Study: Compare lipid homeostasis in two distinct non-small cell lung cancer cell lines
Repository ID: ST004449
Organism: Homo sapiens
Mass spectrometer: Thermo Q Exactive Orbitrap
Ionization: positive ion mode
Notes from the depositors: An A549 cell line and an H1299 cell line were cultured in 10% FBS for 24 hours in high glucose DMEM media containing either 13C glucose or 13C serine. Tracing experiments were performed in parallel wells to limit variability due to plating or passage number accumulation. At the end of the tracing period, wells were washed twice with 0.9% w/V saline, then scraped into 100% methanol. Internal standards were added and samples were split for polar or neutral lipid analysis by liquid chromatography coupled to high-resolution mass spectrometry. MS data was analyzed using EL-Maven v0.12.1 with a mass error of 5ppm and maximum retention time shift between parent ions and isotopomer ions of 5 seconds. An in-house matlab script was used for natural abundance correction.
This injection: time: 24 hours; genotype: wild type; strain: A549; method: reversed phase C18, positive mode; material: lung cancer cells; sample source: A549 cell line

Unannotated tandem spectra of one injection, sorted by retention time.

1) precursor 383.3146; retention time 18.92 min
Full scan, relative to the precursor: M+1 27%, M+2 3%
strong (>30%): 57.070 71.085 81.070 85.101 95.085 155.143 383.318
medium (5-30%): 67.054 127.112 137.132

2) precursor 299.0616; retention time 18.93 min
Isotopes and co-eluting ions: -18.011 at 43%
strong (>30%): 283.047 285.027
medium (5-30%): 73.047 195.142 213.156 268.996

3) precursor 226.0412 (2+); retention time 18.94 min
strong (>30%): 228.040
medium (5-30%): 230.019
weak (<5%): 91.054

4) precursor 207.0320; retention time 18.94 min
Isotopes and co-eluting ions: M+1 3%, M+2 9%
strong (>30%): 207.031
medium (5-30%): 73.047 150.129 176.984 191.001 192.981 196.975

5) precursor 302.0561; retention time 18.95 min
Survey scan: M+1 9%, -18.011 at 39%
strong (>30%): 68.036 72.084 77.038 122.143 159.090 215.076

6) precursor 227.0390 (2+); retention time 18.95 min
strong (>30%): 229.036
medium (5-30%): 227.038 231.016
weak (<5%): 93.994 168.771

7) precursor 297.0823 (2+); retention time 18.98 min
strong (>30%): 299.061
medium (5-30%): 281.050 283.030

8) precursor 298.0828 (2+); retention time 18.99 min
strong (>30%): 300.061
medium (5-30%): 282.051 284.030

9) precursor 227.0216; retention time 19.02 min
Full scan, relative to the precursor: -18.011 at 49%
strong (>30%): 83.085 97.102 134.880 159.099 165.976

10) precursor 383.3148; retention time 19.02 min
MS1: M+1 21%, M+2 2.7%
strong (>30%): 57.070 71.085 81.070 85.101 95.085 155.143
medium (5-30%): 67.054 95.924 127.112 137.132

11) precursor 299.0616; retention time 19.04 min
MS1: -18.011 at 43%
strong (>30%): 283.048 285.027
medium (5-30%): 63.952 73.047 91.057 158.942 267.018 268.996

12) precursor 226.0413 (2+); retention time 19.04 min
strong (>30%): 228.040
medium (5-30%): 91.054 230.020

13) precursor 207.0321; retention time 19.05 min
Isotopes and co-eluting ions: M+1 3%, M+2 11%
strong (>30%): 207.031
medium (5-30%): 57.035 59.026 60.894 99.105 169.034 176.985 191.001 192.979

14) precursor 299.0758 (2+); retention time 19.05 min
strong (>30%): 301.059
medium (5-30%): 283.048 285.027

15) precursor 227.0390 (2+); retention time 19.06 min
strong (>30%): 229.036
medium (5-30%): 227.039 231.018
weak (<5%): 76.763

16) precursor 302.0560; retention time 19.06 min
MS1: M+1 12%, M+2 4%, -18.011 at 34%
strong (>30%): 105.105 118.023 146.157 188.834

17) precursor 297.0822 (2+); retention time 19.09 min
strong (>30%): 299.061
medium (5-30%): 281.050 283.030

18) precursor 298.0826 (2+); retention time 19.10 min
strong (>30%): 300.061
medium (5-30%): 282.050 284.030

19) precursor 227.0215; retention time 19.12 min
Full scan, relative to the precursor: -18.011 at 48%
strong (>30%): 58.144 78.641 81.849 86.693 98.337 99.297 140.564 160.749 176.406 215.415

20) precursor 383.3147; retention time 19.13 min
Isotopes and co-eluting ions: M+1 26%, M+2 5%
strong (>30%): 57.070 71.085 81.070 85.101 95.085 155.143
medium (5-30%): 67.054 126.009 137.132 371.096

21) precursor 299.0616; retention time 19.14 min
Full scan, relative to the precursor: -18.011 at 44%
strong (>30%): 283.048 285.028
medium (5-30%): 83.964 94.928 97.961 173.882 203.152 267.014 268.997 299.060

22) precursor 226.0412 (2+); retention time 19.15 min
strong (>30%): 228.040
medium (5-30%): 230.020

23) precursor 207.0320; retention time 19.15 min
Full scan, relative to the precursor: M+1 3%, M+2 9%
strong (>30%): 207.031
medium (5-30%): 73.047 84.058 91.058 141.947 192.980 193.774

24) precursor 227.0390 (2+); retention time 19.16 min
strong (>30%): 229.036
medium (5-30%): 227.040 231.018
weak (<5%): 171.202

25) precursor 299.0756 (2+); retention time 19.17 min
strong (>30%): 301.059
medium (5-30%): 283.048 285.027

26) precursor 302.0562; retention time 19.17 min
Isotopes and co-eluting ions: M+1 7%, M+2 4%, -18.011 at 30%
strong (>30%): 50.487 58.241 63.329 106.588 119.538 121.146 146.155

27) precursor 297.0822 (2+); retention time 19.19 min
strong (>30%): 299.061
medium (5-30%): 281.050 283.030
weak (<5%): 266.998

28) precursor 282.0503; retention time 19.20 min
strong (>30%): 267.998 282.051
medium (5-30%): 73.047 91.057 266.018
weak (<5%): 74.046 92.061 226.043 229.000 266.998

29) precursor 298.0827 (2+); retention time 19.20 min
strong (>30%): 300.061
medium (5-30%): 282.051 284.030

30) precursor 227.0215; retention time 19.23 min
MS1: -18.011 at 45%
strong (>30%): 54.067 69.070 170.000

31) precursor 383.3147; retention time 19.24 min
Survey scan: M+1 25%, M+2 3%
strong (>30%): 57.070 71.085 81.070 85.101 95.085 155.143 383.320
medium (5-30%): 67.054 127.111 137.132

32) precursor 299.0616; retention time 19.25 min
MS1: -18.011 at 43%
strong (>30%): 283.048 285.027
medium (5-30%): 62.026 88.103 91.057 137.918 143.092 188.893 267.015 268.997

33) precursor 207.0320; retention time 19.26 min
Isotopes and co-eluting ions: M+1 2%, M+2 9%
strong (>30%): 207.031
medium (5-30%): 73.046 176.984 191.001 194.077

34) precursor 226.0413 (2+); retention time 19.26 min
strong (>30%): 228.040
medium (5-30%): 230.019

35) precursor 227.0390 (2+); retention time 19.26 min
strong (>30%): 229.036
medium (5-30%): 231.017
weak (<5%): 83.085 91.997 159.485 174.386

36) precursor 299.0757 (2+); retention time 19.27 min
strong (>30%): 301.059
medium (5-30%): 283.048 285.028

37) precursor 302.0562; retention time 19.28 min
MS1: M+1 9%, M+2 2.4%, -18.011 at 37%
strong (>30%): 53.042 126.138 174.193 244.260

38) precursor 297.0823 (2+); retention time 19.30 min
strong (>30%): 299.061
medium (5-30%): 281.050 283.030

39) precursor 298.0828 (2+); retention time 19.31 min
strong (>30%): 300.061
medium (5-30%): 282.051 284.030

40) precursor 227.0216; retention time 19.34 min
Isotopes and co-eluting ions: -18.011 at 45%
strong (>30%): 69.070

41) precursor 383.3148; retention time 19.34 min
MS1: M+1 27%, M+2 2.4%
strong (>30%): 57.070 71.085 81.070 85.101 95.085 155.143
medium (5-30%): 67.054 127.112 137.132

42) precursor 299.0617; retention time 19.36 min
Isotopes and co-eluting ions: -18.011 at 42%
strong (>30%): 283.047 285.027
medium (5-30%): 60.945 75.044 111.851 186.968 227.041 267.017 268.998

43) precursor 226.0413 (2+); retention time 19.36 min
strong (>30%): 228.040
medium (5-30%): 230.020
weak (<5%): 91.054

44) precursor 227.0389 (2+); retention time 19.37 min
strong (>30%): 229.036
medium (5-30%): 91.998 227.038 231.017
weak (<5%): 121.143 210.914 223.387

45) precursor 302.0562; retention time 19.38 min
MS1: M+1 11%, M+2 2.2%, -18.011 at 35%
strong (>30%): 72.077 91.021 141.059 210.842 256.898 298.198

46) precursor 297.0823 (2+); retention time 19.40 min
strong (>30%): 299.061
medium (5-30%): 281.050 283.030

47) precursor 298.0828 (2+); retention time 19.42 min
strong (>30%): 300.061
medium (5-30%): 282.051 284.030

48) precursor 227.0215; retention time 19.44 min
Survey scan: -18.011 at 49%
strong (>30%): 106.891 110.873

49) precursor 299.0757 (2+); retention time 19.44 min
strong (>30%): 301.059
medium (5-30%): 283.049 285.027
weak (<5%): 268.995

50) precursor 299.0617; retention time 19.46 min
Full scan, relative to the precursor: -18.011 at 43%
strong (>30%): 268.996 283.048 285.027
medium (5-30%): 73.047 81.107 91.057 126.868 227.039

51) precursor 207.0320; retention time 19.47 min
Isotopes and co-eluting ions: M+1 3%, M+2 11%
strong (>30%): 207.031
medium (5-30%): 73.047 107.852 121.114 191.000 191.146 192.979

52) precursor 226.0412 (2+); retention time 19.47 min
strong (>30%): 228.040
medium (5-30%): 230.020
weak (<5%): 91.054 226.042

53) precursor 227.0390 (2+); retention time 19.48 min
strong (>30%): 229.036
medium (5-30%): 231.017
weak (<5%): 83.085 179.068

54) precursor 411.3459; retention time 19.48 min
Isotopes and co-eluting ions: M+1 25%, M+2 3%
strong (>30%): 57.070 71.085 81.070 85.101 95.085 411.349
medium (5-30%): 109.101 155.143 183.174 312.075

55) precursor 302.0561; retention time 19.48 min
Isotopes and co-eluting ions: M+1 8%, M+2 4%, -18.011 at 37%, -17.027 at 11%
strong (>30%): 61.972 89.021 96.007 103.057 150.950 161.200 195.980 287.225

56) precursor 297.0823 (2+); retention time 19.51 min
strong (>30%): 299.061
medium (5-30%): 281.050 283.030

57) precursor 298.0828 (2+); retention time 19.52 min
strong (>30%): 300.062
medium (5-30%): 282.051 284.030

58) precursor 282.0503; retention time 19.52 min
strong (>30%): 267.999 282.050
medium (5-30%): 73.047 91.057 266.018
weak (<5%): 74.046 92.056 226.042 252.005 266.998

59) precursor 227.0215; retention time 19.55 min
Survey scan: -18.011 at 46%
strong (>30%): 68.096 69.070 71.085 125.896 175.122 179.828 224.274

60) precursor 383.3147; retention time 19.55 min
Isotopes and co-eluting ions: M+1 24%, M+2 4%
strong (>30%): 57.070 71.085 81.070 85.101 95.085 155.143 383.320
medium (5-30%): 69.070 109.101 137.133

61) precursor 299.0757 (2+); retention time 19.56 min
strong (>30%): 301.059
medium (5-30%): 283.048 285.027

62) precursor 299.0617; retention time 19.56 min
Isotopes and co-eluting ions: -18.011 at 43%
strong (>30%): 283.048 285.027
medium (5-30%): 73.047 91.057 227.040 267.016 268.995 299.061
weak (<5%): 225.043

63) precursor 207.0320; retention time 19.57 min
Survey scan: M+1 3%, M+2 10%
strong (>30%): 207.031
medium (5-30%): 57.061 73.047 75.026 83.097 176.985 191.002 192.980

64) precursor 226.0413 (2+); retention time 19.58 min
strong (>30%): 228.040
medium (5-30%): 230.020
weak (<5%): 91.054

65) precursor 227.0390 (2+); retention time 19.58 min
strong (>30%): 229.037
medium (5-30%): 215.457 227.037 231.016
weak (<5%): 61.758 69.070 85.992 107.256 119.597 126.436

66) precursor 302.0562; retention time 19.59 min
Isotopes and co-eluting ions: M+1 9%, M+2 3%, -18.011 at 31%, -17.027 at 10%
strong (>30%): 82.049 88.914 98.973 140.033 151.993 178.995

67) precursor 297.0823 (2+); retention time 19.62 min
strong (>30%): 299.061
medium (5-30%): 281.050 283.030

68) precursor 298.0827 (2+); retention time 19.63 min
strong (>30%): 300.061
medium (5-30%): 282.051 284.030

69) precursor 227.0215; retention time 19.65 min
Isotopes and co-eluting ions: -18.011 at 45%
strong (>30%): 69.070 71.085 119.947

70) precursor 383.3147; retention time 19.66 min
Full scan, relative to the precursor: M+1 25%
strong (>30%): 57.070 71.085 81.070 85.101 95.085 155.142 383.320
medium (5-30%): 67.054 69.070 137.132

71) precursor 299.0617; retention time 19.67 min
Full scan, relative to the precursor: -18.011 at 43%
strong (>30%): 283.047 285.027
medium (5-30%): 52.957 73.047 91.057 227.040 267.017 268.995

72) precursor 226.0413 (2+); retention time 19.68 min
strong (>30%): 228.040
medium (5-30%): 230.019

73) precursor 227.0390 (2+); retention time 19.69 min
strong (>30%): 229.037
medium (5-30%): 227.038 231.017
weak (<5%): 199.454

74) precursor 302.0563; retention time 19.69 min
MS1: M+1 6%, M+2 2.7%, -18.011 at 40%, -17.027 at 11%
strong (>30%): 51.791 63.272 65.784 67.179 80.375 120.702 124.152 192.423 259.035 262.619

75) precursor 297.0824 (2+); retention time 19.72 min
strong (>30%): 299.061
medium (5-30%): 281.050 283.030

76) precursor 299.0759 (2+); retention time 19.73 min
strong (>30%): 301.059
medium (5-30%): 283.048 285.027

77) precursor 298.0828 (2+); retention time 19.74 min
strong (>30%): 300.061
medium (5-30%): 282.051 284.030

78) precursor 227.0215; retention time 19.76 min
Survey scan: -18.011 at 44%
strong (>30%): 50.938 69.070

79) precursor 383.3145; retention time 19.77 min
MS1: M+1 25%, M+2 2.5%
strong (>30%): 57.070 71.085 81.070 85.101 95.085 155.143 383.318
medium (5-30%): 67.054 109.101 137.132

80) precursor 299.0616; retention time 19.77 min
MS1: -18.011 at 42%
strong (>30%): 283.046 285.028
medium (5-30%): 73.047 227.038 250.755 267.017 268.997

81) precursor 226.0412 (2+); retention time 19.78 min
strong (>30%): 228.040
medium (5-30%): 91.054 230.020

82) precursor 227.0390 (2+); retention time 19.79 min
strong (>30%): 229.036
medium (5-30%): 147.671 231.017
weak (<5%): 57.070 81.070 95.462 96.938

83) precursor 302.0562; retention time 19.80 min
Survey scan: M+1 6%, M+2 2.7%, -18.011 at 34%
strong (>30%): 50.263 77.534 88.899 93.748 99.135 109.151 149.650 229.229 250.371

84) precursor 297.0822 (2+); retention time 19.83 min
strong (>30%): 299.061
medium (5-30%): 281.050 283.030

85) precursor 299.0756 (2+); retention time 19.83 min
strong (>30%): 301.059
medium (5-30%): 283.048 285.027

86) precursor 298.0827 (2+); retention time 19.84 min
strong (>30%): 300.061
medium (5-30%): 282.050 284.030

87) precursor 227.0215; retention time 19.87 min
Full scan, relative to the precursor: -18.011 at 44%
strong (>30%): 55.054 57.070 95.086 210.777 219.002

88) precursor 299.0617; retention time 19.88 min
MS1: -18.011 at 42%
strong (>30%): 283.047 285.027
medium (5-30%): 73.047 144.142 218.883 268.998

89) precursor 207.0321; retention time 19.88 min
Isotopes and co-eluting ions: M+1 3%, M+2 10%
strong (>30%): 207.031
medium (5-30%): 56.356 121.337 136.254 136.398 190.999 192.979

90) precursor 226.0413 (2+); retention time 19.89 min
strong (>30%): 228.040
medium (5-30%): 230.019

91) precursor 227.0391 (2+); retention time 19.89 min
strong (>30%): 229.036
medium (5-30%): 69.070 231.018
weak (<5%): 55.054 67.876 80.070 137.502 144.485 216.467

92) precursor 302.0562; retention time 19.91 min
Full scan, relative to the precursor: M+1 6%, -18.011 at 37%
strong (>30%): 57.755 62.741 89.029 96.262 109.104 122.205

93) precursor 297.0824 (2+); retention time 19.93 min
strong (>30%): 299.061
medium (5-30%): 281.050 283.030

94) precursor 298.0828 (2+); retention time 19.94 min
strong (>30%): 300.062
medium (5-30%): 282.051 284.030

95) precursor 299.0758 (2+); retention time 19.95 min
strong (>30%): 301.059
medium (5-30%): 283.047 285.027

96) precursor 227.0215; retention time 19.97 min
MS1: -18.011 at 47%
strong (>30%): 95.086

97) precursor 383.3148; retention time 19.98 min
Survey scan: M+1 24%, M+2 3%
strong (>30%): 57.070 71.085 81.070 85.101 95.085 155.142
medium (5-30%): 67.054 126.033 137.132 366.685

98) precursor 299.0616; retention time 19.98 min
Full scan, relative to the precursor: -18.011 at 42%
strong (>30%): 283.048 285.027
medium (5-30%): 73.047 81.069 91.057 139.906 146.113 196.790 268.996 299.061

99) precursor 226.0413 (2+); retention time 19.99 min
strong (>30%): 228.040
medium (5-30%): 230.020
weak (<5%): 91.054

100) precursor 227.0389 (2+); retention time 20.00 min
strong (>30%): 229.037
medium (5-30%): 69.070 136.292 227.040 231.016
weak (<5%): 64.147 66.472 67.389 74.741 83.085

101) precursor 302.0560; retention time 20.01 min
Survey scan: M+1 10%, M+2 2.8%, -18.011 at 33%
strong (>30%): 50.889 52.631 56.650 63.688 144.199 215.339 215.444 256.211

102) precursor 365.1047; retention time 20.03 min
strong (>30%): 65.995 145.186 203.053 365.100

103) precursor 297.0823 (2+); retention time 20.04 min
strong (>30%): 299.061
medium (5-30%): 281.050 283.030

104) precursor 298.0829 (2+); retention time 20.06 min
strong (>30%): 300.061
medium (5-30%): 282.051 284.030

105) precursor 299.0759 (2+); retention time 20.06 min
strong (>30%): 301.059
medium (5-30%): 283.049 285.027
weak (<5%): 268.995

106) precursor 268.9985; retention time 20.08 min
strong (>30%): 50.017 68.082 69.070 83.086

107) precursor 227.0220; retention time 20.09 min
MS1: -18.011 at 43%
strong (>30%): 83.085 103.998 172.943 190.953 209.227

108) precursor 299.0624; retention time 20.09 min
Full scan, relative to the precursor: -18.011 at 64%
strong (>30%): 283.048 285.027
medium (5-30%): 73.047 75.972 91.057 216.947 234.959 267.016 268.996 299.063

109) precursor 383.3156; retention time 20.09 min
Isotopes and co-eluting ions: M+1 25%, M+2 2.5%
strong (>30%): 57.070 67.054 71.085 81.070 85.101 95.085 155.143
medium (5-30%): 71.082 174.085 222.121

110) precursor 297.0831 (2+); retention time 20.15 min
strong (>30%): 299.061
medium (5-30%): 281.050 283.030

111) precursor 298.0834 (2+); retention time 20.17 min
strong (>30%): 300.061
medium (5-30%): 282.051 284.030

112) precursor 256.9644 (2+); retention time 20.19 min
strong (>30%): 98.975 116.986 274.974
medium (5-30%): 134.996 172.943 190.954 214.953 232.964 250.974 256.964

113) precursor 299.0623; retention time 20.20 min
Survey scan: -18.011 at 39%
strong (>30%): 283.049 285.027
medium (5-30%): 73.047 91.057 138.892 227.039 229.277 267.017 268.998 299.062

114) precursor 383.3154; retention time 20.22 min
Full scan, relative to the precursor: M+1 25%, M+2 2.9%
strong (>30%): 57.070 67.054 71.085 81.070 85.101 95.085 135.057 155.143
medium (5-30%): 183.050

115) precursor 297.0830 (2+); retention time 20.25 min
strong (>30%): 299.061
medium (5-30%): 281.050 283.030

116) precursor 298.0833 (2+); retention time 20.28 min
strong (>30%): 300.062
medium (5-30%): 282.050 284.030

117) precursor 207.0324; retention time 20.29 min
strong (>30%): 102.855 146.982 147.986 207.033

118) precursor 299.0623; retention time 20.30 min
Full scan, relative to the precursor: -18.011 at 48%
strong (>30%): 283.047 285.027
medium (5-30%): 73.047 91.057 103.948 109.964 110.864 167.058 267.017 268.995
